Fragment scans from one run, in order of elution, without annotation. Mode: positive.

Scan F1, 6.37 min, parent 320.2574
10-30% | 233.0712, 241.9341, 298.0500, 300.9085
above 30% of base peak | 160.0581, 175.9358, 185.9487, 196.9133, 242.9086, 257.9365, 265.1633, 320.2614

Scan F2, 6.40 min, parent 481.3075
10-30% | 147.1151, 199.0919, 204.1227, 219.1044, 253.1809, 272.1576, 322.8883, 325.9601, 343.2260, 381.2034, 445.2020, 447.2395
above 30% of base peak | 479.2899, 479.4758

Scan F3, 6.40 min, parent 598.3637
10-30% | 89.0584, 127.1100, 133.0849, 221.1356, 255.2420, 265.1662, 281.2501, 333.1888, 399.2384, 596.3935
above 30% of base peak | 253.2168, 517.3649, 595.3867, 598.3558

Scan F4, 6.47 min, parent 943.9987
below 10% | 118.0835, 233.0693, 272.2601, 444.8474, 607.7352, 613.9374, 641.4496, 645.9731, 705.2272, 771.0434, 847.1335, 922.9805, 940.5524
above 30% of base peak | 943.9932

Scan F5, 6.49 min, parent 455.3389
above 30% of base peak | 89.0602, 133.0851, 186.9222, 188.1001, 217.1049, 233.0703, 304.9811, 309.8916, 323.3922, 339.8924, 393.2697, 422.4990, 437.1806, 453.2944

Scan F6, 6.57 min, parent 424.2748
above 30% of base peak | 230.1474, 239.1632, 241.2186, 316.7254, 324.3322, 337.8271, 388.8246, 390.3438, 395.1475, 397.8607, 399.2444, 399.8854, 422.7550, 424.2727

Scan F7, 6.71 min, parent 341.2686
above 30% of base peak | 112.0297, 171.0088, 192.0909, 294.0797, 312.8684, 314.1078, 324.1904, 329.2109, 339.2475, 339.3581

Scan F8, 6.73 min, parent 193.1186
10-30% | 92.9026, 112.9883
above 30% of base peak | 131.0023, 135.0965, 147.0512, 156.9618, 174.9788, 176.9764, 193.1155

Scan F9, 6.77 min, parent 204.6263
10-30% | 95.0852, 131.0018, 133.0360, 149.1344, 169.1568, 185.0334, 186.0790, 190.0437, 202.0991
above 30% of base peak | 111.0792, 149.0123, 167.0227, 193.1110, 202.1284

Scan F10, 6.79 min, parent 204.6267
below 10% | 151.0153, 168.0961
10-30% | 93.0696, 99.9900, 158.0145
above 30% of base peak | 131.0114, 149.0108, 167.0275, 202.1237

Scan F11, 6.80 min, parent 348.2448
above 30% of base peak | 121.1088, 198.0524, 237.2210, 245.0253, 293.1742, 297.1852, 305.1119, 311.2624, 319.2014, 329.1922, 331.2747, 331.3044, 346.2430, 348.2438

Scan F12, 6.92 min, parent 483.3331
below 10% | 177.1166, 262.9991, 277.0956, 283.8930, 345.1987, 365.1433, 387.2584, 399.9821, 466.3813
10-30% | 85.1045, 89.0568, 133.0823
above 30% of base peak | 465.3836, 483.3270

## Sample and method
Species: Homo sapiens
Mass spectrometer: maXis
Extract: ethanol-water 1:1
Material: facial skin swab
Clinical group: healthy
Method: C18 reverse phase, ESI positive, maXis
Project: Shiseido skin samples
Keywords: skin, beauty products
